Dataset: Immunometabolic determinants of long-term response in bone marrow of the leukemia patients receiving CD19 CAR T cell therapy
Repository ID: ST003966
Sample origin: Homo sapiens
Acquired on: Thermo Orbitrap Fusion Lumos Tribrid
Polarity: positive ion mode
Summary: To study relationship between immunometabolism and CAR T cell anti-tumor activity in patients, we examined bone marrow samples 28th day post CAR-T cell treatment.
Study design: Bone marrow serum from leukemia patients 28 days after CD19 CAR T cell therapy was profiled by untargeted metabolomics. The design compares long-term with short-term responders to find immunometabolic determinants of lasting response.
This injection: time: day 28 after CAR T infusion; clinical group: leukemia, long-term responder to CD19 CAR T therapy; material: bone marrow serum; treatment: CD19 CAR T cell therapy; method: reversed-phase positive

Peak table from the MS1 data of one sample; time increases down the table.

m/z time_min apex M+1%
459.0101 1.58 9.1e5 19
187.0019 1.58 7.0e5 -
216.0329 1.58 7.0e5 -
437.0281 1.59 2.7e6 19
446.0231 1.59 1.9e6 35
132.0370 1.59 1.1e6 -
197.0594 1.59 1.1e6 -
179.0489 1.59 1.1e6 -
129.0181 1.59 1.0e6 -
131.0310 1.59 9.1e5 -
151.0539 1.59 7.2e5 -
278.6455 1.59 4.0e6 28
574.2941 1.59 1.9e6 26
295.9766 1.59 1.3e6 -
417.0697 1.59 8.2e5 16
131.0307 1.60 1.1e6 -
158.0924 1.60 9.2e5 -
433.7957 1.61 4.5e6 -
524.4842 1.61 3.9e6 -
229.1549 1.61 3.2e6 12
697.9736 1.61 2.4e6 -
542.2435 1.61 2.3e6 -
210.0608 1.61 1.8e6 7
721.6526 1.61 1.7e6 20
722.3208 1.61 1.1e6 -
133.0318 1.61 1.0e6 -
129.0182 1.61 9.7e5 -
433.0031 1.62 2.4e6 -
441.9980 1.62 1.4e6 36
302.1688 1.62 1.2e6 -
130.0079 1.62 1.1e6 -
123.0804 1.62 8.7e5 -
300.0134 1.62 7.0e5 -
138.9860 1.63 1.9e6 -
323.1695 1.63 1.9e6 -
113.9637 1.63 1.7e6 -
140.9820 1.63 1.6e6 -
213.1234 1.63 1.3e6 -
247.0076 1.63 1.2e6 -
129.0522 1.63 8.7e5 -
194.1176 1.64 1.1e6 -
148.0969 1.65 2.1e6 -
113.0345 1.66 4.7e6 -
121.0648 1.66 2.7e6 -
137.0597 1.66 1.8e6 -
204.0631 1.66 1.8e6 8
118.0651 1.66 1.8e6 -
367.0251 1.66 1.0e6 -
245.0769 1.66 9.3e5 -
267.0588 1.66 7.5e5 -
152.0319 1.66 7.1e5 -
288.1896 1.67 3.4e6 8
227.9985 1.67 1.7e6 -
128.9507 1.68 7.3e5 -
113.9637 1.69 1.8e6 -
130.0079 1.69 1.1e6 -
137.9869 1.71 2.8e6 -
120.0236 1.71 6.8e5 -
190.9931 1.72 2.0e6 -
149.9665 1.72 8.0e5 -
217.9596 1.73 7.9e5 -
128.9507 1.74 1.1e6 -
322.0770 1.76 2.5e6 16
344.0588 1.76 1.1e6 12
171.1128 1.77 4.4e6 8
162.9982 1.77 1.5e6 -
244.0234 1.79 1.4e6 9
283.0577 1.80 5.0e6 9
202.9968 1.80 3.7e6 3
316.0329 1.80 2.2e6 8
420.0742 1.80 2.1e6 19
405.1096 1.80 1.8e6 13
305.0428 1.80 1.6e6 -
267.0802 1.80 1.4e6 15
306.0423 1.80 1.4e6 -
167.0229 1.80 1.2e6 -
226.0130 1.80 1.2e6 -
287.0796 1.80 1.0e6 -
218.0050 1.80 1.0e6 -
329.0199 1.80 9.8e5 12
429.0897 1.80 9.8e5 18
289.0753 1.80 8.4e5 -
299.0303 1.80 8.2e5 -
411.0794 1.80 8.1e5 17
491.0173 1.80 8.1e5 29
325.0486 1.80 8.0e5 -
202.0325 1.81 1.5e6 -
201.9905 1.81 9.6e5 -
202.0006 1.81 7.5e5 -
130.0079 1.84 1.3e6 -
113.9637 1.87 2.3e6 3
140.9820 1.87 2.2e6 5
130.9664 1.87 8.0e5 -
138.9860 1.88 2.6e6 -
133.1052 1.88 2.2e6 7
130.0079 1.91 1.3e6 -
233.1134 1.91 1.2e6 7
130.9664 1.92 9.1e5 -
120.0235 1.93 6.8e5 -
128.9507 2.00 1.3e6 -
140.9820 2.01 2.2e6 11
130.0080 2.01 1.3e6 -
226.0937 2.02 4.2e6 9
152.0567 2.02 3.3e6 6
184.9925 2.02 1.5e6 -
212.9873 2.02 7.9e5 -
132.1048 2.05 1.2e6 7
276.1442 2.05 7.7e5 18
130.9666 2.06 7.8e5 -
154.0838 2.08 7.5e5 -
167.1630 2.13 3.2e6 9
140.9820 2.14 2.0e6 -
152.0567 2.14 8.3e5 -
138.9860 2.18 2.7e6 -
130.0079 2.18 1.4e6 -
128.9508 2.18 1.3e6 -
130.9665 2.21 8.9e5 -
218.1388 2.22 4.5e6 11
120.0236 2.22 7.3e5 -
137.0458 2.26 1.1e6 6
184.9925 2.26 8.2e5 -
130.0079 2.28 1.4e6 -
130.9664 2.28 8.9e5 -
129.0658 2.32 9.5e5 -
128.9507 2.34 1.3e6 -
125.9862 2.41 1.6e6 -
140.9820 2.42 2.3e6 5
130.0079 2.42 1.5e6 -
182.9852 2.42 7.2e5 -
138.9861 2.45 2.7e6 -
113.9637 2.45 2.1e6 -
132.1019 2.47 1.4e6 -
153.0659 2.48 1.8e6 8
125.9862 2.48 1.6e6 -
140.9820 2.51 2.3e6 -
130.9664 2.51 8.4e5 -
120.0236 2.51 7.2e5 -
125.9862 2.54 1.6e6 -
141.9586 2.55 3.8e6 -
132.1019 2.55 1.2e6 -
221.0923 2.55 7.2e5 11
184.9925 2.61 1.1e6 -
125.9862 2.65 1.7e6 -
116.9663 2.66 4.8e6 -
128.9507 2.66 1.2e6 -
130.0079 2.73 1.4e6 -
128.9507 2.74 1.3e6 -
140.9820 2.77 2.3e6 10
186.9563 2.77 1.7e6 -
141.9585 2.78 3.8e6 -
130.0079 2.78 1.3e6 -
130.9664 2.78 8.9e5 -
262.1649 2.82 9.0e5 11
130.0079 2.86 1.4e6 -
137.9869 2.87 3.1e6 -
140.9820 2.87 2.4e6 -
128.9507 2.87 1.2e6 -
120.0235 2.87 7.1e5 -
128.0192 2.87 7.0e5 -
162.0583 2.87 6.8e5 -
125.9862 2.95 1.6e6 -
130.0079 2.97 1.3e6 -
140.9819 3.00 2.2e6 -
125.9862 3.05 1.6e6 -
116.9663 3.08 5.4e6 -
138.9861 3.09 2.9e6 7
130.0079 3.09 1.4e6 -
128.9507 3.09 1.2e6 -
128.0192 3.09 7.3e5 -
120.0235 3.09 6.8e5 -
130.0079 3.12 1.3e6 -
141.9585 3.18 3.7e6 -
140.9820 3.18 2.2e6 9
130.0079 3.18 1.4e6 -
120.0235 3.18 7.2e5 -
128.0192 3.19 7.1e5 11
128.9507 3.22 1.1e6 -
145.0495 3.24 7.4e5 -
140.9820 3.26 2.2e6 -
125.9862 3.27 1.6e6 -
128.0192 3.31 7.1e5 -
140.9820 3.40 2.3e6 -
128.0192 3.41 6.9e5 -
125.9862 3.42 1.7e6 -
137.9869 3.47 2.9e6 3
130.0079 3.47 1.4e6 4
151.0965 3.47 6.9e5 -
135.9454 3.48 7.0e5 -
140.9820 3.53 2.2e6 9
130.0079 3.54 1.2e6 -
135.9454 3.55 7.2e5 -
128.0192 3.56 7.9e5 -
125.9862 3.57 1.8e6 -
418.1935 3.59 7.6e5 16
136.0756 3.61 7.6e5 -
140.9820 3.62 2.1e6 9
192.0656 3.64 2.8e6 11
140.9820 3.65 2.1e6 9
136.0757 3.65 1.1e6 -
146.0600 3.65 9.7e5 -
140.9820 3.71 2.1e6 -
135.9453 3.74 8.4e5 -
115.9700 3.74 7.1e5 -
141.9585 3.75 4.0e6 -
128.9507 3.75 1.1e6 -
125.9862 3.78 1.7e6 -
126.1364 3.82 1.2e6 -
128.9507 3.84 1.0e6 -
125.9862 3.86 1.6e6 -
367.1501 3.86 7.2e5 21
128.0192 3.87 7.7e5 -
141.9586 3.88 3.7e6 -
140.9820 3.88 2.1e6 -
137.9869 3.89 2.7e6 -
125.9862 3.90 1.7e6 -
140.9820 3.93 2.1e6 -
128.9507 3.98 1.0e6 -
128.0192 3.98 7.3e5 -
145.0495 3.98 6.8e5 -
140.9820 3.99 2.1e6 -
125.9862 3.99 1.7e6 4
130.0079 4.00 1.2e6 -
126.9505 4.00 8.7e5 -
138.9860 4.04 2.3e6 -
128.9507 4.04 9.3e5 -
130.0079 4.05 1.1e6 -
145.0495 4.05 7.5e5 -
128.0192 4.05 7.2e5 -
130.0079 4.10 1.1e6 -
137.9868 4.12 2.4e6 -
126.9505 4.13 1.1e6 -
128.0192 4.13 7.1e5 -
138.9860 4.14 2.4e6 -
126.1364 4.14 1.3e6 -
297.0827 4.14 1.0e6 -
145.0495 4.14 7.6e5 -
107.0491 4.16 1.1e6 -
168.0862 4.16 8.4e5 -
150.0631 4.17 2.1e6 -
108.0525 4.17 1.0e6 -
119.0685 4.17 7.4e5 -
132.0525 4.18 3.4e6 9
131.0491 4.18 3.3e6 -
189.0716 4.18 1.6e6 -
104.0575 4.18 1.6e6 -
103.0542 4.18 1.4e6 -
128.9507 4.18 9.8e5 -
149.0597 4.19 2.1e6 -
188.0683 4.19 1.7e6 -
118.0651 4.19 9.0e5 -
141.9586 4.20 3.8e6 -
126.1364 4.20 1.1e6 -
135.9453 4.20 9.7e5 -
153.1274 4.21 9.3e5 -
125.9862 4.22 1.5e6 -
131.0493 4.23 1.3e6 -
140.9820 4.24 2.0e6 -
117.9661 4.25 6.8e5 -
130.0079 4.26 1.1e6 -
122.0874 4.27 1.8e6 -
114.9710 4.27 1.1e6 -
128.0192 4.28 6.8e5 -
140.9820 4.30 2.0e6 -
153.1274 4.30 8.9e5 -
145.0495 4.31 6.8e5 -
163.9403 4.32 8.1e5 -
128.0192 4.33 7.1e5 -
223.0638 4.37 1.8e6 -
115.9700 4.37 8.4e5 -
138.9860 4.40 2.5e6 -
114.9710 4.40 1.0e6 -
117.9660 4.40 7.5e5 11
125.9862 4.41 1.7e6 -
126.9505 4.48 1.1e6 -
135.9453 4.49 1.2e6 -
130.0079 4.49 1.1e6 -
115.9700 4.54 9.5e5 -
114.9710 4.55 9.8e5 -
118.9629 4.55 7.6e5 -
126.9505 4.56 1.1e6 -
140.9820 4.58 1.9e6 -
114.9710 4.63 1.2e6 -
117.9660 4.63 7.4e5 -
145.0495 4.64 7.0e5 -
373.0985 4.65 4.0e6 23
204.9279 4.65 1.0e6 -
138.9860 4.67 2.4e6 -
140.9820 4.67 2.2e6 -
135.9454 4.67 1.1e6 -
144.9611 4.68 1.9e6 -
194.9435 4.68 1.0e6 -
224.8991 4.68 9.3e5 -
130.0079 4.69 1.1e6 -
125.9862 4.73 1.7e6 4
114.9711 4.73 1.1e6 -
138.9860 4.74 2.4e6 8
115.9700 4.74 8.4e5 -
128.0192 4.75 6.9e5 17
140.9820 4.77 2.2e6 -
130.0079 4.77 1.2e6 -
115.9700 4.81 8.2e5 -
135.9454 4.81 7.9e5 -
120.0807 4.82 8.7e5 -
125.9862 4.83 2.0e6 -
126.1364 4.83 1.4e6 -
130.0079 4.83 1.1e6 -
125.9862 4.87 1.6e6 -
141.9585 4.88 3.3e6 -
140.9820 4.88 2.6e6 -
128.0192 4.88 8.0e5 -
125.9862 4.94 1.7e6 4
130.0079 4.95 1.2e6 -
128.9507 4.96 1.1e6 -
123.0804 5.03 8.8e5 7
217.9596 5.04 1.5e6 -
137.9869 5.05 3.2e6 3
125.9862 5.05 1.6e6 -
130.0079 5.05 1.3e6 -
138.9861 5.05 2.9e6 -
181.9928 5.05 7.6e5 -
141.9783 5.07 3.6e6 -
130.0079 5.08 1.2e6 4
194.1176 5.08 8.6e5 -
532.8576 5.10 5.3e6 -
532.6572 5.10 4.0e6 10
533.0582 5.10 3.8e6 -
533.2587 5.10 1.9e6 -
665.8199 5.10 1.0e6 -
665.5694 5.10 9.9e5 85
533.4591 5.10 7.2e5 -
553.4598 5.12 7.7e5 -
130.9664 5.14 7.9e5 -
120.0236 5.15 7.3e5 -
187.5602 5.16 3.8e6 13
151.0614 5.16 1.1e6 -
574.2518 5.18 5.5e6 70
460.2042 5.18 3.8e6 -
575.0034 5.18 1.9e6 -
460.4045 5.18 1.6e6 -
295.1291 5.18 1.5e6 15
765.3329 5.18 1.1e6 88
383.1703 5.18 8.2e5 74
573.0725 5.21 5.5e6 12
477.7283 5.21 5.1e6 118
573.6739 5.21 3.9e6 -
453.1617 5.21 3.0e6 21
573.8743 5.21 1.7e6 -
409.7687 5.21 1.4e6 -
716.3394 5.21 1.2e6 46
716.0887 5.21 1.1e6 105
409.9119 5.21 1.1e6 -
122.0964 5.21 9.5e5 -
409.6254 5.21 8.0e5 -
514.8693 5.22 3.4e6 66
538.5482 5.22 8.3e5 73
771.7994 5.22 8.3e5 65
126.1364 5.26 1.0e6 -
211.1077 5.26 7.6e5 -
120.0235 5.26 6.8e5 -
130.0079 5.27 1.4e6 -
167.9770 5.29 4.8e6 -
140.9820 5.29 2.3e6 -
307.0797 5.29 1.0e6 26
153.9978 5.30 1.6e6 -
311.1240 5.30 1.2e6 16
126.1364 5.30 9.1e5 -
252.6369 5.32 1.5e6 24
488.1922 5.32 7.5e5 -
126.1364 5.34 9.0e5 -
140.9820 5.35 2.1e6 -
120.0236 5.35 7.6e5 -
209.0897 5.36 4.7e6 9
170.0812 5.36 3.8e6 7
114.0913 5.36 2.6e6 6
295.0407 5.36 1.4e6 11
267.0456 5.36 1.4e6 -
130.0079 5.36 1.3e6 -
232.1657 5.36 1.2e6 -
286.0249 5.36 7.2e5 -
540.9271 5.38 1.3e6 -
541.0942 5.38 1.1e6 -
648.9111 5.38 8.3e5 -
113.9637 5.39 2.1e6 4
126.1364 5.39 9.7e5 -
130.9664 5.39 7.9e5 -
535.8422 5.40 4.4e6 -
446.3691 5.40 3.9e6 45
446.2020 5.40 3.1e6 113
669.0499 5.40 2.5e6 -
668.7990 5.40 1.7e6 107
536.0427 5.40 1.6e6 -
669.5509 5.40 8.6e5 -
254.0594 5.42 2.6e6 10
430.0915 5.42 1.6e6 19
256.0895 5.44 1.2e6 -
126.1364 5.44 9.0e5 -
511.1716 5.44 7.3e5 26
265.6107 5.45 5.2e6 22
204.0866 5.45 1.8e6 10
244.0897 5.45 1.6e6 29
